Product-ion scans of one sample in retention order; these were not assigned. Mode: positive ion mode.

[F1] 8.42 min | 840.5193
strong (>30%): 146.983 184.072 782.573
medium (5-30%): 599.502 654.620 723.452 723.489 778.591 783.544 783.572

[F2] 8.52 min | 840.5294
strong (>30%): 146.983 184.072 723.494 782.578
medium (5-30%): 185.075 599.503 654.607 724.503 778.601 783.573

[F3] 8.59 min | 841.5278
strong (>30%): 146.980 184.073 782.572 783.575
medium (5-30%): 577.524 599.499 654.611 723.481 724.464 770.561

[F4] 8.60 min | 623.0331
strong (>30%): 540.001 558.025 623.032
medium (5-30%): 393.971 413.980 415.974 455.990 475.988 477.985 540.979

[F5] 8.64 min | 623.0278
strong (>30%): 393.970 477.985 540.005 558.018 623.028
medium (5-30%): 331.955 415.971 455.984 475.986 541.010

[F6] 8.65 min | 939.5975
strong (>30%): 939.597
weak (<5%): 146.980 184.071 639.422 661.408 806.563 808.582 937.561 937.682

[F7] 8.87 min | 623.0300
strong (>30%): 540.003 558.016 623.029
medium (5-30%): 216.923 226.946 331.953 393.973 455.989 475.982 477.982

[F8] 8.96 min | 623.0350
strong (>30%): 477.989 540.004 623.042
medium (5-30%): 158.964 226.951 413.966 415.968 455.978 477.946 558.018

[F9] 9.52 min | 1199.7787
strong (>30%): 1199.781
medium (5-30%): 1197.757
weak (<5%): 216.930 352.899 420.878 756.548 782.504 1197.484 1197.619

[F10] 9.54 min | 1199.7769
strong (>30%): 1199.782
weak (<5%): 135.002 219.174 558.844 676.342 838.723 1197.794

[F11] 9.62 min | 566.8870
strong (>30%): 158.964 226.949
medium (5-30%): 175.944 176.064 200.950 216.920 227.961 241.074 312.334 519.220

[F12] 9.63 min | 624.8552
strong (>30%): 226.949 622.034
medium (5-30%): 158.965 176.071 216.921 218.920 455.974 539.983 558.019 623.039

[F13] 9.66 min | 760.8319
strong (>30%): 184.072
medium (5-30%): 158.963 185.075 216.922 218.917 226.950
weak (<5%): 104.107 284.907 352.903 420.884

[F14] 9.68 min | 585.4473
strong (>30%): 585.444
medium (5-30%): 135.002 158.965 200.944 216.917 226.951 244.982 255.230
weak (<5%): 204.049 311.287

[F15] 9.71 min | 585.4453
strong (>30%): 585.444
medium (5-30%): 107.048 135.003 176.068 190.901 200.959 216.934 226.947 301.131 529.367

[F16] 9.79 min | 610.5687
strong (>30%): 200.951 283.259 610.575
medium (5-30%): 216.919 226.952 255.231 270.967 284.267 311.292 336.927

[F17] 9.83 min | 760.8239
strong (>30%): 184.073 226.950
medium (5-30%): 158.967 185.078 216.921 218.919 352.896
weak (<5%): 104.111 294.950 354.895

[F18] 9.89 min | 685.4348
strong (>30%): 685.435

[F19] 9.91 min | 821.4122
strong (>30%): 685.434 686.442
medium (5-30%): 216.913 226.952 687.448
weak (<5%): 218.921 352.897 685.286 686.279 703.442

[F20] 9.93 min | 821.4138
strong (>30%): 685.434 686.438
medium (5-30%): 157.083 158.966 200.953 216.919 218.917 226.955 352.908 687.460

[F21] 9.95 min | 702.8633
strong (>30%): 226.950
medium (5-30%): 158.964 216.923 294.928 362.924
weak (<5%): 135.004 200.955 227.951 244.970 270.978

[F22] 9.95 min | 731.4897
strong (>30%): 184.072 226.955 686.438 687.446
medium (5-30%): 158.962 200.951 216.917 270.979 325.150 688.454

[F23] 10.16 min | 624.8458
strong (>30%): 158.965 216.919 226.952 622.029
medium (5-30%): 218.919 393.972 540.009 558.020 622.962 623.039

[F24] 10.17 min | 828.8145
strong (>30%): 216.921 226.951
medium (5-30%): 158.966 218.913 270.971 294.943 301.132 352.885 420.870 430.915

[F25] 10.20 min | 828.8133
strong (>30%): 216.923 226.949
medium (5-30%): 158.963 216.892 218.917 270.973 294.936 352.901 362.928 420.876

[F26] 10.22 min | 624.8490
strong (>30%): 158.966 216.920 226.949 622.029
medium (5-30%): 217.942 218.920 269.240 477.983 540.009 623.042

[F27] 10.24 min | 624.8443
strong (>30%): 158.964 216.921 226.951 622.031
medium (5-30%): 218.921 283.259 539.976 540.022 558.000 623.029

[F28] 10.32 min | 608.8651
strong (>30%): 200.951 270.978 283.263
medium (5-30%): 133.993 135.004 201.940 226.949 255.231 311.290 336.916

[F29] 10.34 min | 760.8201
strong (>30%): 184.073 216.921 226.950
medium (5-30%): 158.965 200.958 218.919 227.954 294.931 352.895 362.920

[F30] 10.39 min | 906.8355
strong (>30%): 226.950
medium (5-30%): 146.979 158.963 227.958 270.980 294.934 362.924 430.910
weak (<5%): 498.917 566.894

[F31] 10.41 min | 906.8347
strong (>30%): 226.950 362.925 430.908
medium (5-30%): 135.001 158.965 227.954 270.982 294.937 362.854 498.909

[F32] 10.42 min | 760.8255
strong (>30%): 184.072 216.925 226.952
medium (5-30%): 135.003 158.962 200.949 218.919 352.895 362.928 420.881

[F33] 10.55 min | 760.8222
strong (>30%): 158.966 184.073 216.921 226.951
medium (5-30%): 200.953 218.919 270.974 352.896 362.927 420.889

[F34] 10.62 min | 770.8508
strong (>30%): 226.951
medium (5-30%): 158.967 294.928 362.924 430.887 430.917
weak (<5%): 146.976 184.077 216.920 227.951

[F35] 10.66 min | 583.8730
strong (>30%): 135.001 158.957 176.064 226.946
medium (5-30%): 162.050 175.036 177.013 244.973

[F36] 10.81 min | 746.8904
strong (>30%): 135.000 200.953 270.977
medium (5-30%): 184.071 226.948 243.945 268.954 270.911 336.904 344.867

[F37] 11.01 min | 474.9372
strong (>30%): 135.003
medium (5-30%): 134.021 200.955 203.060 204.055 204.072 270.974 473.337

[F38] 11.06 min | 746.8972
strong (>30%): 135.001 226.955 270.975
medium (5-30%): 158.962 184.073 200.954 202.994 216.922 268.956 271.985

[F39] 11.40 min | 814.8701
strong (>30%): 226.951 270.973
medium (5-30%): 135.002 158.959 184.070 336.986 338.968 406.915 406.954 474.958

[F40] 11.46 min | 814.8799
strong (>30%): 135.003 226.943 270.974
medium (5-30%): 158.928 158.965 200.946 271.987 362.909 474.937 475.002

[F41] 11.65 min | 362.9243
strong (>30%): 158.964
medium (5-30%): 135.032 158.941 198.984 226.945 361.141 361.227

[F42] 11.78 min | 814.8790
strong (>30%): 226.950 270.977
medium (5-30%): 135.005 158.967 200.948 227.951 270.926 336.934 406.956 474.907

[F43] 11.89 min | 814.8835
strong (>30%): 135.001 226.949 270.977
medium (5-30%): 132.984 158.969 184.076 200.950 336.932 362.932 406.948

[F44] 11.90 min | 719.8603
strong (>30%): 226.951
medium (5-30%): 158.961 176.058 200.952 243.944 270.975 312.043 315.006 362.928 380.932

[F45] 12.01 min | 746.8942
strong (>30%): 135.004 200.950 226.953 270.977
medium (5-30%): 134.972 158.958 184.073 271.966 271.984 336.923

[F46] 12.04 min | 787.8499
strong (>30%): 158.963 184.075 226.950 243.941
medium (5-30%): 107.968 176.060 244.983 270.971 312.042 362.928

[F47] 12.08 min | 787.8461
strong (>30%): 184.073 226.952
medium (5-30%): 134.998 158.968 216.923 243.942 270.971 312.035 362.929 447.897

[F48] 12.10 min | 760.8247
strong (>30%): 184.072 226.950
medium (5-30%): 158.964 185.072 216.918 218.919 286.031 352.897 362.933 420.877

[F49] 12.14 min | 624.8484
strong (>30%): 216.921 226.951 622.029
medium (5-30%): 135.001 158.965 200.953 218.919 540.005 558.015 623.037

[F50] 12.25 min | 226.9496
strong (>30%): 162.993 164.990
medium (5-30%): 97.931 163.995 172.102 172.988 174.985
weak (<5%): 144.983 182.093

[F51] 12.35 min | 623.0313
strong (>30%): 477.991 540.005 558.020 623.029
medium (5-30%): 280.897 393.967 415.967 455.972 475.988 540.996

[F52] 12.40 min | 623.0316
strong (>30%): 477.989 540.006 558.017 623.034
medium (5-30%): 289.947 331.955 393.971 413.977 455.986 475.994

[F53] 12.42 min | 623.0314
strong (>30%): 477.988 540.007 558.016 623.034
medium (5-30%): 393.970 413.975 415.971 455.982 475.992 541.011

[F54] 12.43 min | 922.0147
strong (>30%): 922.021
medium (5-30%): 184.077 204.076 226.932 247.995 288.913 301.144 337.245 338.230 537.628

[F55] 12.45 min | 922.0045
strong (>30%): 140.064 146.972 184.069 241.198 288.924 301.157 302.152 337.288 453.937 789.974

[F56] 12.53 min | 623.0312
strong (>30%): 477.989 540.005 558.017 623.033
medium (5-30%): 393.969 413.979 415.975 455.984 475.993 541.010

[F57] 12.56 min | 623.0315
strong (>30%): 477.989 540.004 558.016 623.034
medium (5-30%): 331.952 393.969 413.976 415.975 455.987 475.993

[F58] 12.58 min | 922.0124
strong (>30%): 922.015
medium (5-30%): 301.134
weak (<5%): 302.142 565.945 598.035 622.045 677.958 763.185 789.956 790.001

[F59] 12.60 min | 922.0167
strong (>30%): 922.017
medium (5-30%): 301.141 622.021
weak (<5%): 247.926 270.856 337.270 508.685 712.442 790.010 883.525

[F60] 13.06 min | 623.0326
strong (>30%): 477.990 540.008 558.019 623.033
medium (5-30%): 393.972 413.976 415.972 455.987 475.994 541.010

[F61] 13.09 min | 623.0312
strong (>30%): 477.990 540.006 558.018 623.032
medium (5-30%): 331.953 393.969 413.976 415.973 455.985 475.993

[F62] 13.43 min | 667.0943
strong (>30%): 622.031
medium (5-30%): 352.952 477.984 540.003 602.045 621.949 623.040 623.994
weak (<5%): 518.022 539.899

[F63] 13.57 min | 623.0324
strong (>30%): 477.987 540.006 558.017 623.032
medium (5-30%): 331.950 393.969 413.977 415.971 455.988 475.993

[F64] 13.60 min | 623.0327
strong (>30%): 477.988 540.005 558.017 623.030
medium (5-30%): 393.969 413.974 415.973 455.987 475.991 541.008

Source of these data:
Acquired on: maXis
Sample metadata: run type: blank; method: positive mode LC-MS/MS, maXis
Dataset: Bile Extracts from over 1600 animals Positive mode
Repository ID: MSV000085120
